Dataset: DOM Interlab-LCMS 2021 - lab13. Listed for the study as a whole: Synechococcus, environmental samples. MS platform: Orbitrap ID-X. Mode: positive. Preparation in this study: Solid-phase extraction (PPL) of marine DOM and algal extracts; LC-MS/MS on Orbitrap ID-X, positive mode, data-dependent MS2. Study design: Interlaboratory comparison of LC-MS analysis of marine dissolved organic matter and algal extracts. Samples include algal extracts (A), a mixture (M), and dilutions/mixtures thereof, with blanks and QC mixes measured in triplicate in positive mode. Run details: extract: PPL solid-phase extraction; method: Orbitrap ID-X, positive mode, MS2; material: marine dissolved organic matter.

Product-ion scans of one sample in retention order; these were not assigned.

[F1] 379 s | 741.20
m/z, rel_int %
87.13, 17
89.15, 100
90.15, 4
131.20, 8
133.22, 95
134.22, 5
173.54, 19
175.27, 6
176.01, 3
177.29, 29
221.36, 5
243.34, 3
327.88, 4
706.91, 4
723.97, 5
724.16, 43
725.17, 25
741.20, 29

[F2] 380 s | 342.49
m/z, rel_int %
219.32, 39
247.34, 44
261.37, 39
265.28, 28
265.37, 59
279.40, 52
293.39, 44
307.42, 76
307.46, 40
310.44, 43
324.47, 32
325.36, 21
325.45, 69
325.49, 36
342.49, 48
342.55, 98
342.56, 35
342.58, 100

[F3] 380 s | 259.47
m/z, rel_int %
55.07, 16
55.11, 17
60.12, 81
72.12, 12
84.13, 15
86.18, 21
97.20, 12
114.18, 85
114.24, 35
146.26, 9
155.22, 14
168.30, 100
200.36, 36
210.37, 48
228.29, 8
242.33, 11
259.40, 12
259.47, 99

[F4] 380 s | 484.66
m/z, rel_int %
173.54, 28
371.48, 32
371.52, 28
389.51, 36
403.54, 40
403.57, 26
417.53, 42
421.57, 40
431.56, 48
431.60, 60
435.56, 38
449.59, 100
449.63, 91
450.59, 31
467.62, 72
467.65, 53
484.66, 32
484.70, 55

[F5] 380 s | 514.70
m/z, rel_int %
173.55, 37
401.52, 37
415.55, 40
415.59, 36
419.55, 44
433.58, 49
447.57, 52
451.61, 38
461.60, 60
461.64, 84
465.60, 37
479.63, 100
479.67, 68
480.63, 54
497.66, 57
497.70, 42
498.66, 48
514.77, 36

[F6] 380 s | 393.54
m/z, rel_int %
227.33, 17
315.44, 17
316.43, 18
333.47, 23
334.46, 19
359.47, 18
359.50, 23
361.50, 31
362.48, 18
376.51, 28
376.55, 25
377.50, 25
377.53, 30
393.55, 73
393.59, 100
393.63, 34
393.67, 10

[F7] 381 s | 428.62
m/z, rel_int %
289.39, 22
317.42, 21
331.45, 17
335.44, 39
345.44, 19
349.47, 42
353.47, 21
363.47, 42
363.50, 18
367.50, 40
377.50, 46
377.53, 38
381.50, 38
395.53, 100
395.56, 46
413.55, 54

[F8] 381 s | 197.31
m/z, rel_int %
55.07, 41
81.15, 36
91.14, 35
93.16, 42
95.14, 26
101.12, 20
105.17, 25
107.19, 51
119.20, 53
133.23, 72
135.25, 41
137.20, 40
137.23, 67
151.26, 28
161.26, 42
165.22, 41
179.28, 100
197.31, 92

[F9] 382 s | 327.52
m/z, rel_int %
97.11, 20
107.19, 14
111.14, 23
113.15, 13
119.20, 12
141.18, 34
145.24, 18
171.22, 16
173.23, 17
235.38, 12
241.36, 19
249.41, 17
277.35, 17
277.44, 23
295.46, 13
309.49, 35
327.40, 16
327.52, 100

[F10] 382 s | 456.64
m/z, rel_int %
315.44, 20
343.46, 27
361.49, 39
375.52, 46
379.51, 20
389.51, 37
393.54, 37
403.54, 51
403.57, 30
407.54, 32
421.57, 100
421.60, 37
422.57, 20
439.60, 65
439.63, 20
456.64, 39
456.67, 14
456.72, 11

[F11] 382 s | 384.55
m/z, rel_int %
245.36, 27
273.38, 37
291.37, 25
291.41, 45
305.44, 46
309.40, 32
319.40, 15
319.43, 29
323.43, 31
323.47, 36
333.46, 43
337.43, 27
337.46, 30
351.46, 40
351.49, 100
369.48, 36
369.52, 55

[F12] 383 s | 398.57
m/z, rel_int %
259.35, 30
277.38, 30
287.41, 28
305.40, 46
319.43, 51
319.47, 27
323.43, 40
333.43, 32
337.46, 51
347.46, 37
347.49, 42
351.46, 48
365.48, 100
365.52, 86
383.51, 65
383.55, 39

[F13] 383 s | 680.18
m/z, rel_int %
96.18, 2
114.20, 8
209.37, 9
226.42, 2
228.39, 5
322.57, 9
323.57, 2
339.61, 3
341.58, 3
435.76, 6
436.77, 2
452.81, 2
548.96, 8
549.96, 2
566.99, 3
662.16, 24
663.16, 12
680.19, 100

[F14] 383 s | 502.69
m/z, rel_int %
389.51, 38
389.55, 25
407.54, 44
417.57, 31
421.57, 33
431.56, 23
431.60, 26
435.56, 57
435.60, 28
449.59, 61
449.63, 53
453.59, 32
467.62, 100
467.65, 66
468.62, 42
485.64, 32
502.71, 28
502.75, 41

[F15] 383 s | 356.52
m/z, rel_int %
215.32, 27
233.35, 28
243.34, 27
261.37, 42
275.40, 35
279.40, 33
289.39, 28
293.43, 43
303.42, 39
307.42, 30
321.45, 100
339.44, 27
339.48, 80
356.52, 49
356.56, 43
356.58, 62

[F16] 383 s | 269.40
m/z, rel_int %
58.12, 88
101.16, 8
109.17, 7
111.15, 8
121.22, 9
123.20, 24
125.18, 10
143.21, 12
147.23, 7
163.27, 9
165.25, 100
187.30, 15
205.33, 12
209.29, 6
224.21, 42
233.35, 7
251.38, 13
269.31, 13

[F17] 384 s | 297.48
m/z, rel_int %
67.12, 9
81.15, 10
87.11, 5
93.16, 7
95.18, 10
107.19, 10
109.21, 17
121.22, 8
173.27, 7
177.23, 4
191.30, 9
201.29, 8
219.32, 10
266.37, 9
279.40, 7
281.42, 9
297.43, 12
297.48, 100

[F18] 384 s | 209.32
m/z, rel_int %
55.07, 7
71.12, 29
85.04, 5
91.14, 18
93.16, 17
95.14, 18
99.14, 100
107.19, 14
109.17, 44
113.17, 15
135.21, 19
149.24, 44
163.27, 22
173.54, 26
177.27, 15
191.30, 28
209.29, 16
209.32, 59

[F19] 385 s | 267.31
m/z, rel_int %
58.12, 100
143.21, 11
161.26, 3
173.55, 3
189.28, 3
207.27, 4
207.31, 4
222.21, 52
267.31, 13
267.48, 4

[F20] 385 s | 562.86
m/z, rel_int %
87.13, 7
89.15, 7
103.14, 58
103.18, 4
117.17, 100
118.17, 5
133.22, 6
147.21, 7
161.24, 13
173.54, 6
235.35, 4
527.70, 3
545.75, 5
545.82, 7
546.83, 4
562.79, 4
562.82, 4
562.86, 28

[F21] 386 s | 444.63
m/z, rel_int %
303.42, 21
331.45, 34
345.48, 22
349.47, 38
359.47, 23
363.50, 38
367.50, 24
377.50, 38
381.53, 29
391.53, 46
395.53, 30
409.52, 23
409.55, 100
409.59, 23
427.58, 54
444.63, 19
444.68, 25

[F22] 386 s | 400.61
m/z, rel_int %
117.17, 100
118.17, 4
161.24, 13
305.40, 5
319.43, 4
319.47, 4
323.43, 3
337.46, 5
341.44, 5
347.49, 6
351.46, 4
365.49, 9
365.52, 9
383.51, 8
400.61, 10
400.65, 18

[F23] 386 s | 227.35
m/z, rel_int %
57.09, 28
67.12, 10
85.15, 17
91.14, 50
93.16, 8
95.14, 21
99.14, 15
109.17, 36
113.17, 100
123.17, 6
135.21, 13
145.24, 24
149.24, 16
163.27, 35
191.30, 60
209.32, 45
227.35, 14

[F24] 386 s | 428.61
m/z, rel_int %
287.41, 25
315.44, 39
319.40, 11
333.43, 26
333.46, 34
347.49, 49
361.49, 32
365.49, 29
365.52, 34
375.52, 55
379.48, 26
379.51, 36
393.51, 55
393.54, 100
411.54, 41
411.57, 74
428.62, 30
428.67, 23

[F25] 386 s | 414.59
m/z, rel_int %
259.35, 22
273.38, 27
301.41, 33
319.43, 44
333.46, 41
337.46, 27
347.46, 40
351.49, 48
361.49, 45
361.52, 27
365.45, 12
365.48, 34
379.51, 100
379.55, 32
397.54, 59
414.58, 42
414.64, 49
414.67, 12

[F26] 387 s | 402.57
m/z, rel_int %
261.37, 24
275.36, 23
289.39, 37
293.39, 25
307.42, 40
317.42, 27
321.45, 45
325.45, 29
335.44, 41
339.48, 40
349.47, 45
353.44, 12
353.47, 31
367.47, 24
367.50, 100
385.53, 53
402.63, 82
402.66, 45

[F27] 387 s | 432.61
m/z, rel_int %
241.36, 41
259.39, 31
269.38, 37
277.38, 24
319.43, 35
337.46, 37
347.46, 26
351.49, 35
365.49, 44
369.52, 25
379.51, 53
383.51, 30
397.54, 78
415.57, 32
432.63, 26
432.67, 100
432.70, 25
432.74, 30

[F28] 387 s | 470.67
m/z, rel_int %
357.49, 34
371.52, 24
375.52, 34
389.51, 24
389.55, 39
403.54, 36
407.54, 27
407.57, 34
417.57, 60
421.57, 30
435.56, 42
435.60, 100
435.63, 34
436.60, 28
453.59, 30
453.63, 60
470.67, 24
470.70, 22

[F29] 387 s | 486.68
m/z, rel_int %
331.45, 24
373.50, 25
387.53, 22
391.53, 30
405.56, 37
419.55, 46
423.58, 32
433.58, 60
433.61, 35
437.58, 34
451.57, 31
451.61, 100
451.64, 49
452.61, 35
469.63, 39
469.67, 21
470.64, 21
486.71, 24

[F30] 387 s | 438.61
m/z, rel_int %
299.42, 19
327.45, 27
341.48, 24
345.48, 30
359.51, 42
363.50, 21
373.46, 10
373.50, 28
377.50, 22
377.53, 33
387.53, 45
391.53, 29
405.52, 42
405.56, 100
423.55, 38
423.59, 90
424.59, 21

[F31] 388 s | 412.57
m/z, rel_int %
317.42, 40
317.45, 40
331.48, 47
335.44, 40
345.48, 36
349.47, 61
359.51, 49
363.47, 44
377.50, 100
377.53, 94
380.51, 35
394.54, 38
395.53, 84
395.56, 82
412.57, 72
412.60, 47
412.66, 15

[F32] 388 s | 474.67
m/z, rel_int %
333.46, 30
347.46, 29
361.49, 51
375.52, 33
379.51, 49
389.51, 45
393.54, 51
397.54, 32
407.54, 63
421.57, 64
421.60, 35
425.56, 37
439.59, 100
439.63, 32
440.60, 34
457.62, 41
474.69, 28
474.72, 54

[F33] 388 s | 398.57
m/z, rel_int %
117.17, 100
173.54, 18
277.38, 13
305.40, 16
305.44, 13
319.43, 14
319.47, 18
333.43, 15
337.46, 24
347.46, 15
347.49, 19
351.45, 20
365.48, 36
365.52, 34
383.51, 28
383.55, 18

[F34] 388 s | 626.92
m/z, rel_int %
110.17, 5
124.20, 12
125.18, 16
142.23, 27
169.22, 4
173.54, 4
173.55, 10
184.28, 100
185.28, 8
216.34, 6
591.80, 4
609.82, 4
626.90, 6

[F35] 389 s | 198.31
m/z, rel_int %
96.18, 3
110.17, 3
124.20, 100
138.23, 23
166.25, 10
198.31, 34

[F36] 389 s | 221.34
m/z, rel_int %
91.14, 16
105.17, 21
109.17, 21
112.08, 7
119.20, 24
133.23, 28
135.18, 6
143.21, 28
147.23, 19
161.22, 21
161.26, 42
175.29, 35
179.28, 36
193.31, 15
203.31, 33
221.31, 24
221.34, 100
221.35, 16

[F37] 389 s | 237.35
m/z, rel_int %
55.07, 3
107.19, 7
109.17, 10
111.15, 16
113.17, 7
119.20, 7
124.20, 100
133.23, 8
138.23, 22
161.26, 7
166.25, 11
175.29, 13
179.28, 14
193.31, 11
198.31, 89
203.31, 9
221.34, 21

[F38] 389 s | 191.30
m/z, rel_int %
91.14, 17
95.14, 9
105.17, 11
106.07, 13
117.19, 21
119.20, 6
123.21, 14
131.22, 41
145.24, 27
149.24, 11
150.10, 5
155.24, 7
159.24, 7
163.27, 8
173.27, 38
173.54, 29
191.26, 12
191.30, 100

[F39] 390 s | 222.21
m/z, rel_int %
58.12, 7
91.14, 7
119.17, 7
135.18, 8
143.21, 27
162.25, 12
163.20, 10
180.24, 19
181.27, 7
190.27, 10
204.30, 12
208.27, 8
222.21, 18
222.30, 8
222.33, 100
222.37, 16
222.41, 7
222.44, 10

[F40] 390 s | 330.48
m/z, rel_int %
86.18, 82
146.26, 51
157.29, 53
185.31, 22
235.33, 21
249.36, 20
253.36, 18
263.35, 18
267.39, 23
277.38, 22
281.38, 25
295.41, 39
295.45, 20
313.44, 31
330.53, 77
330.57, 100

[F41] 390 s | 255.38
m/z, rel_int %
111.15, 15
117.19, 19
121.18, 19
131.22, 24
135.18, 8
135.21, 23
149.24, 31
159.24, 25
163.24, 46
177.23, 8
177.27, 100
181.27, 22
191.30, 15
195.29, 29
205.29, 70
209.32, 19
223.32, 22
237.35, 38

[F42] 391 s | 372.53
m/z, rel_int %
231.33, 33
249.36, 29
277.38, 51
291.41, 47
295.35, 20
295.41, 35
305.40, 38
309.44, 58
319.43, 37
319.47, 31
323.43, 45
337.46, 92
337.50, 33
355.49, 69
372.53, 28
372.59, 100
372.62, 77

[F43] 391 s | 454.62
m/z, rel_int %
81.11, 29
127.16, 36
153.21, 25
221.17, 100
359.47, 30
359.51, 26
373.50, 25
373.53, 29
391.53, 32
401.56, 46
405.52, 27
419.55, 71
419.59, 80
437.43, 49
437.58, 59
437.61, 48
454.62, 41
454.66, 50

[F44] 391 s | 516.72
m/z, rel_int %
389.51, 31
403.54, 45
417.57, 34
421.57, 41
431.56, 30
435.56, 35
435.60, 52
445.59, 29
449.59, 55
463.62, 75
464.62, 29
467.62, 41
481.61, 49
481.65, 100
481.68, 36
482.65, 47
499.68, 34
516.78, 34

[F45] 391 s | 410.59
m/z, rel_int %
173.54, 27
229.35, 32
287.41, 28
315.43, 35
329.46, 35
347.49, 44
357.49, 44
361.49, 36
375.48, 26
375.52, 89
392.56, 26
393.51, 29
393.54, 100
410.55, 43
410.59, 89
410.62, 30
410.66, 32

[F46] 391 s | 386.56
m/z, rel_int %
203.31, 26
231.29, 13
273.38, 31
291.41, 41
305.44, 40
309.40, 23
319.43, 29
323.43, 31
323.47, 32
333.46, 46
337.46, 28
351.46, 34
351.49, 100
354.54, 30
369.48, 36
369.52, 50
386.62, 76
386.65, 15

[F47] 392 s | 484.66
m/z, rel_int %
371.48, 26
389.51, 35
389.54, 25
403.57, 33
407.54, 26
417.53, 32
417.57, 34
421.57, 39
431.56, 39
431.60, 59
435.56, 28
449.59, 77
449.63, 100
450.59, 27
467.62, 62
467.65, 51
484.66, 30
484.70, 46

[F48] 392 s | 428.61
m/z, rel_int %
287.41, 24
315.44, 34
333.46, 29
347.46, 21
347.49, 36
351.49, 21
361.49, 36
365.49, 29
365.52, 32
375.52, 51
379.51, 31
393.51, 43
393.54, 100
411.54, 36
411.57, 67
428.61, 33
428.67, 10
428.70, 10

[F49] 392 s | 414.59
m/z, rel_int %
273.38, 25
291.41, 25
301.41, 29
319.43, 44
333.46, 42
337.46, 29
347.46, 41
351.49, 50
361.49, 50
361.52, 25
365.48, 40
379.51, 100
379.55, 36
397.54, 76
414.59, 37
414.64, 34
414.67, 10

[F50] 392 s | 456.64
m/z, rel_int %
345.48, 32
363.50, 31
373.50, 24
377.50, 25
377.53, 33
391.49, 24
391.53, 37
395.53, 24
395.56, 26
405.56, 52
409.55, 33
423.55, 46
423.58, 100
423.62, 23
441.58, 29
441.61, 48

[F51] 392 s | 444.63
m/z, rel_int %
244.40, 57
303.42, 20
331.45, 27
349.47, 39
363.50, 43
367.50, 20
377.46, 12
377.50, 34
381.53, 25
391.53, 49
391.56, 21
395.53, 34
409.52, 22
409.56, 100
409.59, 25
427.58, 48
444.62, 18
444.70, 24

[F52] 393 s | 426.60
m/z, rel_int %
285.39, 27
303.42, 21
331.45, 35
345.48, 35
349.47, 30
359.47, 28
363.50, 40
373.50, 34
373.53, 27
377.46, 10
377.50, 29
391.53, 100
391.56, 36
394.54, 22
409.56, 81
409.59, 28
426.60, 59

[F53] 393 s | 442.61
m/z, rel_int %
301.41, 28
347.46, 42
361.49, 40
361.52, 28
365.49, 27
375.48, 36
379.51, 41
389.51, 42
389.55, 48
393.51, 42
407.54, 100
407.57, 69
425.57, 73
425.60, 39
442.61, 50
442.64, 28

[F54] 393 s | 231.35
m/z, rel_int %
83.17, 28
101.16, 16
107.19, 41
111.15, 100
111.19, 37
125.22, 28
135.21, 50
143.25, 16
153.24, 31
163.24, 20
173.54, 21
181.27, 20
199.15, 41
199.29, 22
231.21, 22
231.33, 26
231.37, 18
231.42, 37

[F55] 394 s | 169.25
m/z, rel_int %
55.07, 11
55.11, 4
57.09, 7
67.12, 11
79.13, 6
81.15, 32
83.13, 6
91.14, 5
93.16, 5
95.14, 12
95.18, 45
99.18, 5
109.17, 18
123.20, 32
137.20, 6
141.23, 100
169.25, 13

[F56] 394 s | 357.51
m/z, rel_int %
146.22, 87
158.23, 100
159.24, 34
219.32, 27
225.21, 47
235.33, 30
239.23, 29
263.35, 37
277.38, 33
295.41, 42
299.31, 47
299.32, 29
309.40, 40
323.43, 65
323.47, 42
341.46, 58
341.50, 26
357.53, 53

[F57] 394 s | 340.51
m/z, rel_int %
74.10, 10
80.13, 15
95.18, 25
133.23, 12
161.26, 15
166.25, 10
175.29, 29
202.32, 18
203.31, 26
207.34, 16
234.38, 13
262.40, 13
280.43, 10
294.46, 61
308.45, 11
340.51, 100
340.59, 14

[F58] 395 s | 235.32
m/z, rel_int %
101.16, 2
175.25, 1
203.23, 1
206.29, 15
207.30, 20
235.29, 1
235.32, 100
235.34, 1

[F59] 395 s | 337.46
m/z, rel_int %
74.10, 9
80.13, 19
95.18, 31
161.26, 19
166.25, 17
175.29, 42
202.32, 22
203.31, 44
207.34, 21
234.38, 20
235.37, 16
262.40, 27
280.43, 15
294.46, 100
308.42, 17
308.45, 15
322.45, 16

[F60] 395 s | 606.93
m/z, rel_int %
87.13, 34
89.15, 16
103.14, 51
117.17, 100
118.17, 7
120.20, 5
131.20, 6
133.22, 17
147.21, 7
161.24, 12
173.54, 11
177.29, 4
191.28, 5
235.35, 5
589.89, 5
590.82, 3
606.88, 7
606.93, 33
